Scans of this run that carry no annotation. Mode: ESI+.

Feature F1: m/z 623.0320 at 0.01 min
# m/z, rel. int.
393.961, 969
415.974, 1897
455.984, 1780
457.984, 1191
475.995, 2124
477.985, 2934
540.007, 6403
541.006, 1129
558.009, 2540
623.029, 10000

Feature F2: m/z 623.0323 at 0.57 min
# m/z, rel. int.
351.979, 825
393.970, 2111
455.985, 1759
475.992, 2064
477.996, 2126
540.002, 5100
541.008, 1639
558.015, 2356
623.033, 10000

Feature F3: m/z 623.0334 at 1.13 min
# m/z, rel. int.
267.939, 790
291.935, 1035
331.953, 1775
393.965, 1883
457.983, 847
475.992, 847
477.988, 1148
540.008, 10000
558.017, 2058
623.029, 8127

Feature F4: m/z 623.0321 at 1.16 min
# m/z, rel. int.
353.956, 1104
393.980, 1992
415.971, 1488
455.988, 1812
475.990, 1704
477.985, 1872
540.008, 9774
541.008, 1146
558.018, 2742
623.030, 10000

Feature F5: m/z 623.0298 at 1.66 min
# m/z, rel. int.
289.942, 1586
371.967, 1577
415.976, 2454
456.000, 1838
475.991, 2790
477.989, 3162
540.005, 7670
541.035, 1736
558.019, 3909
623.035, 10000

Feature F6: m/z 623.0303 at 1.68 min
# m/z, rel. int.
289.941, 1053
331.957, 939
351.963, 1139
393.967, 1246
413.980, 2299
475.998, 2419
477.990, 3537
540.003, 7484
558.011, 4029
623.030, 10000

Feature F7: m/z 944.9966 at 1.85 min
# m/z, rel. int.
731.862, 5826
795.819, 6001
944.996, 10000

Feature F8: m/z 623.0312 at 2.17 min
# m/z, rel. int.
291.942, 2415
393.966, 2060
411.975, 2050
413.972, 2237
475.999, 5015
477.992, 2060
540.004, 8940
541.012, 1735
558.011, 5232
623.025, 10000

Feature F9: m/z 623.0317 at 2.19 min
# m/z, rel. int.
289.935, 1134
331.953, 1593
393.984, 1244
395.965, 1363
455.991, 1719
475.992, 1426
477.996, 3621
540.001, 7735
558.013, 4938
623.031, 10000

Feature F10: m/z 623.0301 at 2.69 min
# m/z, rel. int.
331.961, 1761
393.971, 3932
413.974, 2559
415.964, 2394
476.001, 2559
477.985, 3991
540.006, 8816
541.006, 2124
558.018, 3322
623.033, 10000

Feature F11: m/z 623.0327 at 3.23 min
# m/z, rel. int.
289.942, 2713
329.955, 1427
393.970, 2406
413.974, 2458
455.989, 4638
477.985, 5084
540.002, 10000
541.009, 1363
558.017, 4738
623.032, 9719

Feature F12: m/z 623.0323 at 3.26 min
# m/z, rel. int.
289.943, 1701
353.957, 2045
393.967, 2149
413.988, 2164
455.987, 3179
475.995, 3491
477.981, 5628
540.002, 10000
558.015, 2462
623.024, 8667

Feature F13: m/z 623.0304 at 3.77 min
# m/z, rel. int.
248.981, 1649
269.938, 1315
351.959, 1361
393.982, 1269
475.986, 1327
477.983, 2423
540.007, 6414
541.010, 2042
558.017, 3865
623.029, 10000

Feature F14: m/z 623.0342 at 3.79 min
# m/z, rel. int.
292.926, 1249
393.967, 2245
395.970, 1359
413.976, 1480
476.000, 3253
477.996, 1641
478.995, 1359
540.005, 7802
558.007, 3131
623.030, 10000

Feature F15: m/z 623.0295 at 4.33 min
# m/z, rel. int.
287.956, 2227
413.976, 1449
415.974, 1167
416.949, 1141
476.000, 2555
477.985, 2104
540.002, 6341
541.015, 1247
558.018, 1689
623.030, 10000

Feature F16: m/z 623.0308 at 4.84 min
# m/z, rel. int.
269.937, 1645
291.934, 1697
336.943, 1831
351.961, 1976
413.970, 1810
475.989, 1903
477.982, 2039
540.006, 9340
558.013, 3299
623.033, 10000

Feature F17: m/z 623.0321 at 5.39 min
# m/z, rel. int.
143.083, 2578
393.978, 2474
396.949, 2350
415.971, 2661
455.986, 3576
477.989, 3972
540.010, 9295
541.017, 3409
558.024, 5593
623.027, 10000

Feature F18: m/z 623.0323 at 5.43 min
# m/z, rel. int.
393.971, 3087
415.968, 2856
443.021, 1711
455.978, 2159
475.989, 1623
477.990, 5146
540.003, 8452
541.008, 2233
558.036, 1609
623.029, 10000

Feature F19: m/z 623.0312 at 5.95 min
# m/z, rel. int.
153.092, 2926
198.908, 3296
393.967, 4317
431.935, 2812
437.197, 7583
438.191, 3324
473.901, 3266
477.988, 4602
540.005, 10000
581.010, 3211

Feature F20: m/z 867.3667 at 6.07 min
# m/z, rel. int.
135.005, 312
195.099, 393
437.192, 1048
453.168, 10000
454.173, 2600
455.165, 1207
563.356, 359
583.116, 380
605.553, 895
780.424, 373

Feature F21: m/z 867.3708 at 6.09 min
# m/z, rel. int.
437.188, 726
453.168, 10000
454.170, 3301
455.165, 1694
456.175, 353

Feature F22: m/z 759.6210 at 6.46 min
# m/z, rel. int.
95.089, 1602
153.086, 809
184.072, 10000
185.077, 1584
255.110, 859
275.272, 934
279.751, 817
313.276, 1168
549.889, 901
577.514, 1209

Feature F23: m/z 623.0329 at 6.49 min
# m/z, rel. int.
132.094, 2447
179.102, 2447
289.945, 3777
390.053, 2636
392.793, 2589
420.237, 2517
477.993, 3561
540.004, 7555
558.009, 2660
623.041, 10000

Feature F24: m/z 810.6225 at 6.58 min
# m/z, rel. int.
184.073, 10000
185.076, 698
207.999, 3020
337.273, 620
339.289, 966
605.549, 771
606.552, 758
627.534, 1157
628.529, 594
629.544, 681

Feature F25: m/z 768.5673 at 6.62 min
# m/z, rel. int.
93.077, 773
115.089, 790
177.156, 807
184.075, 10000
383.315, 927
547.001, 798
605.860, 901
627.546, 1537
702.246, 798
709.521, 833

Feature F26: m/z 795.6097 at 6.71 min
# m/z, rel. int.
91.058, 1158
184.075, 6196
340.295, 1052
341.299, 1521
605.543, 990
606.551, 10000
607.556, 4651
608.569, 1212
667.020, 1043
735.521, 1185

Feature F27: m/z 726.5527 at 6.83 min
# m/z, rel. int.
97.065, 1949
203.180, 2170
279.274, 1278
313.277, 1604
337.272, 7061
338.275, 2277
339.290, 10000
392.295, 1259
587.533, 2229
589.556, 1547

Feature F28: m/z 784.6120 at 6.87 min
# m/z, rel. int.
184.074, 10000
195.006, 507
251.126, 482
337.271, 855
339.289, 503
424.296, 419
603.530, 1824
605.565, 468
643.596, 429
645.602, 405

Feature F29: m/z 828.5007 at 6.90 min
# m/z, rel. int.
184.073, 10000
422.122, 772
437.198, 671
446.337, 656
477.226, 733
532.855, 702
730.216, 1022
741.484, 1771
790.508, 1139
826.598, 710

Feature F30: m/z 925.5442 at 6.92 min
# m/z, rel. int.
134.103, 319
910.926, 417
922.008, 10000
923.005, 4077
923.501, 312
924.026, 1335

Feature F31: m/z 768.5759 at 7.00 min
# m/z, rel. int.
184.073, 10000
267.274, 489
341.304, 997
377.180, 590
627.532, 2537
628.531, 604
629.549, 2004
630.559, 1002
709.502, 1343
768.584, 1079

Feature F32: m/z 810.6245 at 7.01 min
# m/z, rel. int.
184.074, 10000
185.075, 644
204.086, 329
208.000, 2590
339.289, 426
605.550, 1047
606.560, 370
627.530, 1400
628.542, 463
629.552, 527

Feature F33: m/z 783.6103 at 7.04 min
# m/z, rel. int.
184.075, 10000
313.280, 1268
337.273, 2615
363.287, 1382
389.299, 1573
601.517, 1127
603.540, 1552
639.576, 1346
641.578, 1290
642.599, 1311

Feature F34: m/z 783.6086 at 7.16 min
# m/z, rel. int.
184.074, 10000
185.086, 1273
337.281, 2000
338.275, 959
339.288, 1392
459.174, 742
601.526, 905
603.534, 937
617.578, 720
640.587, 910

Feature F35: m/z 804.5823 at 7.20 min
# m/z, rel. int.
168.065, 935
184.073, 10000
185.079, 1370
337.296, 886
362.286, 1707
396.982, 1050
605.551, 1305
606.550, 1534
619.530, 1788
665.595, 1124

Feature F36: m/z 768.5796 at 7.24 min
# m/z, rel. int.
133.088, 520
184.074, 10000
378.276, 603
627.532, 1074
628.538, 1006
629.549, 1114
630.551, 492
631.566, 677
709.508, 526
766.532, 415

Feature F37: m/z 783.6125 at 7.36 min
# m/z, rel. int.
95.088, 696
184.074, 10000
337.273, 1172
338.272, 808
339.292, 2305
361.366, 504
389.310, 732
390.303, 780
603.523, 740
641.586, 928

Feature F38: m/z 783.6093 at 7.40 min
# m/z, rel. int.
135.117, 721
146.982, 553
184.073, 10000
185.074, 545
337.275, 1259
339.285, 1624
363.282, 685
390.309, 557
603.540, 1115
642.581, 525

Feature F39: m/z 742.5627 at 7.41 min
# m/z, rel. int.
184.073, 10000
339.289, 370
603.534, 3196
604.531, 625
605.548, 1057

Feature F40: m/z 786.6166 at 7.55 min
# m/z, rel. int.
184.074, 10000
185.076, 479
339.289, 405
603.533, 680
605.551, 4236
606.550, 563

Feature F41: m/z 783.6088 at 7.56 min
# m/z, rel. int.
121.101, 838
184.074, 10000
337.274, 1749
339.289, 1023
362.274, 817
389.299, 975
390.309, 1074
392.295, 1010
446.334, 1096
640.562, 1311

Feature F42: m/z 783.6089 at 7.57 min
# m/z, rel. int.
184.073, 10000
208.001, 812
337.279, 640
339.284, 1221
389.305, 753
601.512, 986
603.529, 1028
641.586, 509
642.589, 777
645.611, 873

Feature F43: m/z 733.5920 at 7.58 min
# m/z, rel. int.
184.074, 6904
265.256, 2181
308.302, 1609
313.279, 1656
339.290, 10000
340.292, 6216
341.297, 1438
392.295, 2400
589.549, 2932
591.554, 2318

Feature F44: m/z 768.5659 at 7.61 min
# m/z, rel. int.
164.007, 497
184.074, 10000
627.530, 966
628.534, 406
629.549, 1558
630.554, 508
631.561, 370
709.510, 1227

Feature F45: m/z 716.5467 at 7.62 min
# m/z, rel. int.
184.074, 10000
337.272, 475
339.295, 644
577.520, 2224
578.516, 1089

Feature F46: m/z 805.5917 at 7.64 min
# m/z, rel. int.
121.105, 1345
184.075, 10000
185.074, 2424
361.270, 2810
363.284, 1521
389.315, 1705
446.334, 1503
603.541, 1300
605.547, 3770
606.544, 1392

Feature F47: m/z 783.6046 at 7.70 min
# m/z, rel. int.
146.984, 530
184.073, 10000
337.274, 1132
339.287, 1190
362.278, 436
389.301, 687
446.343, 475
601.515, 775
603.544, 595
645.622, 514

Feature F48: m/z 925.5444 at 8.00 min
# m/z, rel. int.
337.263, 369
337.297, 604
366.139, 329
605.544, 373
788.881, 322
857.555, 307
922.009, 10000
923.013, 3159
923.097, 376
924.027, 456

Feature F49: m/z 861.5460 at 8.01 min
# m/z, rel. int.
184.073, 10000
185.076, 1365
283.013, 1273
389.310, 1392
601.511, 2646
602.516, 2710
603.536, 4717
604.542, 1227
605.546, 3618
606.547, 1328

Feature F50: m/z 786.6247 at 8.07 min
# m/z, rel. int.
184.074, 10000
185.077, 519
603.532, 782
605.549, 3235
606.555, 375

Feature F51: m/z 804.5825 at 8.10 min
# m/z, rel. int.
121.099, 519
184.074, 10000
185.075, 1730
265.256, 369
337.281, 580
361.272, 1790
389.303, 905
605.541, 1183
606.559, 614
802.668, 448

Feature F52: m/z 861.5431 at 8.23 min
# m/z, rel. int.
109.102, 1160
184.073, 10000
185.080, 1619
265.251, 1403
601.516, 3601
602.518, 1741
603.536, 6182
604.537, 1160
605.585, 1680
719.624, 1506

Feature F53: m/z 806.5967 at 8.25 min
# m/z, rel. int.
184.074, 10000
185.078, 1412
207.995, 944
337.273, 1644
361.274, 2250
362.273, 1267
605.545, 920
619.517, 822
663.568, 814
667.602, 779

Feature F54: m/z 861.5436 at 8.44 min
# m/z, rel. int.
167.185, 1210
184.074, 10000
186.078, 1379
361.278, 1138
601.521, 2034
602.505, 1613
603.533, 4695
604.539, 1488
605.545, 3477
857.712, 2866

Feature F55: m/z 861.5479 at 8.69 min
# m/z, rel. int.
123.121, 568
184.074, 10000
185.080, 1506
246.085, 553
387.293, 558
601.510, 1075
602.516, 1040
603.532, 5542
605.546, 2288
858.743, 654

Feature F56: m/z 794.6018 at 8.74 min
# m/z, rel. int.
146.984, 753
184.074, 10000
185.076, 1016
352.281, 682
605.548, 6064
606.552, 6699
607.559, 2487
735.527, 1730
790.620, 726
794.603, 2394

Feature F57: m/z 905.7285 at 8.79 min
# m/z, rel. int.
184.074, 10000
185.077, 1686
283.020, 2009
400.258, 1000
545.339, 1171
627.533, 5410
628.533, 3418
629.546, 1591
630.548, 1133
905.728, 2029

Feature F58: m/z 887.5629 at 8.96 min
# m/z, rel. int.
184.073, 5479
185.097, 1125
203.186, 1060
283.021, 3252
341.301, 3269
342.310, 1499
627.535, 10000
628.536, 3569
629.549, 2876
884.748, 1443

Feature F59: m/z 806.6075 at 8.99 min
# m/z, rel. int.
184.074, 10000
185.077, 1409
337.274, 1427
361.272, 3240
389.300, 1593
603.546, 804
605.571, 1836
620.533, 891
625.523, 1014
627.536, 836

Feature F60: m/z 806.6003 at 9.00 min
# m/z, rel. int.
146.980, 684
184.074, 10000
337.275, 1205
361.270, 751
389.304, 873
605.552, 870
619.535, 649
627.531, 776
751.520, 1222
802.658, 612

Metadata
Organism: Homo sapiens
MS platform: maXis
Run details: blank or medium control
This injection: clinical group: cystic fibrosis; material: sputum; method: Bruker maXis Impact II, C18 reversed-phase LC-MS/MS; extract: ethyl acetate and methanol
Study: Longitudinal CF Sputum Samples
Repository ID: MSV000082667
